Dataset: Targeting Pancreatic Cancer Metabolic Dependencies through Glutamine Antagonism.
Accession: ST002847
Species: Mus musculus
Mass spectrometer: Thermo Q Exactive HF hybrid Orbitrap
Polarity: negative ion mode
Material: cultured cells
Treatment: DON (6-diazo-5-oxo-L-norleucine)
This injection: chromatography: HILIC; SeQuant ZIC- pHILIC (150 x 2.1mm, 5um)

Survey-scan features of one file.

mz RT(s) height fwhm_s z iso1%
176.9772 804 2.2e5 10 - -
194.9945 804 2.2e5 6 - -
158.9243 806 3.5e5 18 - -
176.9349 808 1.2e7 24 - -
194.9456 808 9.5e6 24 1 0
132.9858 808 4.6e5 5 - -
78.9454 808 3.6e5 5 - -
96.9509 809 6.3e5 17 - -
133.0410 809 5.4e5 9 - -
133.0130 812 2.6e7 14 1 4
78.9449 812 3.1e5 9 - -
78.9702 812 2.3e5 10 - -
179.0551 813 4.5e6 14 1 3
115.0024 813 2.6e6 14 1 2
71.0126 813 2.9e5 14 - -
266.9666 813 2.2e5 21 - -
289.0323 814 9.2e5 13 1 5
96.9855 814 5.6e5 8 - -
168.9897 816 3.7e6 14 1 1
314.9044 816 3.7e5 30 - -
236.9022 817 1.4e6 85 - -
96.9594 817 5.9e5 18 - -
96.9858 818 4.4e5 8 - -
535.0361 821 1.4e6 12 1 11
96.9514 821 3.3e5 13 - -
565.0472 826 2.1e7 17 1 18
96.9852 826 2.6e5 7 - -
565.2852 826 2.1e5 7 - -
564.8067 827 2.2e5 18 1 18
282.0196 829 4.6e5 14 1 5
96.9859 830 2.6e5 7 - -
402.9944 840 3.1e6 32 1 6
362.0500 840 5.3e5 14 1 8
152.9851 841 2.9e5 9 - -
393.0103 844 1.4e7 17 1 8
271.9994 847 4.0e5 17 1 5
276.0063 848 2.9e5 17 - -
259.0221 851 6.5e6 16 1 5
356.9988 852 1.1e6 15 1 4
241.0112 852 2.8e5 13 - -
416.9649 852 2.0e5 15 1 6
425.0799 856 7.1e5 13 1 8
429.0862 856 2.2e5 14 1 9
275.0878 856 2.0e5 13 1 10
199.9685 858 3.5e5 13 - -
139.0058 862 3.6e5 60 - -
254.9129 868 1.7e6 87 - -
296.8686 868 2.1e5 45 - -
314.8797 869 7.3e5 26 - -
216.9278 870 3.1e5 32 - -
174.9460 874 2.0e6 36 - -
184.9848 876 2.4e6 33 1 1
234.9132 876 9.2e5 28 - -
252.9237 876 3.2e5 27 - -
226.9412 877 3.7e5 16 - -
312.8903 879 2.1e5 28 - -
128.0089 881 4.2e5 50 - -
289.0675 884 1.2e6 13 1 6
271.0570 885 1.3e6 13 1 7
236.0227 888 2.4e5 10 1 5
306.0761 889 7.2e5 32 1 6
611.1442 890 2.6e6 15 1 17
305.0684 893 8.6e5 15 - -
125.8986 895 3.2e5 57 - -
275.0883 897 7.2e5 11 1 6
554.1223 900 6.1e5 13 1 15
261.0725 903 1.5e6 15 1 6
229.0461 905 1.3e6 13 1 4
247.0568 906 1.4e6 13 1 5
166.9741 909 1.5e6 13 - -
244.9518 909 2.4e5 13 - -
226.9411 909 2.4e5 16 - -
88.9869 910 1.9e6 15 1 1
288.9490 910 3.0e5 10 - -
264.9419 914 6.4e5 7 1 2
176.9256 914 2.8e5 7 - -
96.9756 918 6.7e5 4 - -
96.9763 919 1.5e6 11 - -
96.9413 922 2.2e6 5 - -
194.8766 922 4.7e5 9 - -
194.9753 923 5.6e5 14 - -
96.9589 924 9.2e7 17 1 0
176.9158 924 2.4e5 17 - -
194.9266 926 3.1e7 16 1 0
97.9579 926 6.1e5 14 - -
195.9258 926 2.8e5 14 - -
79.9561 926 2.5e5 17 - -
236.8824 926 2.2e5 14 - -
216.9086 927 2.8e6 20 - -
96.9761 931 1.2e6 14 - -
336.8578 931 3.9e5 18 - -
138.9694 934 2.4e5 9 - -
174.9365 935 2.7e6 30 - -
173.0082 935 7.4e5 12 1 3
129.0181 935 5.3e5 12 1 2
118.9407 935 3.3e5 29 - -
85.0283 935 2.7e5 12 - -
96.9417 936 7.2e5 5 - -
252.9141 939 2.8e5 13 - -
96.9416 940 4.1e5 7 - -
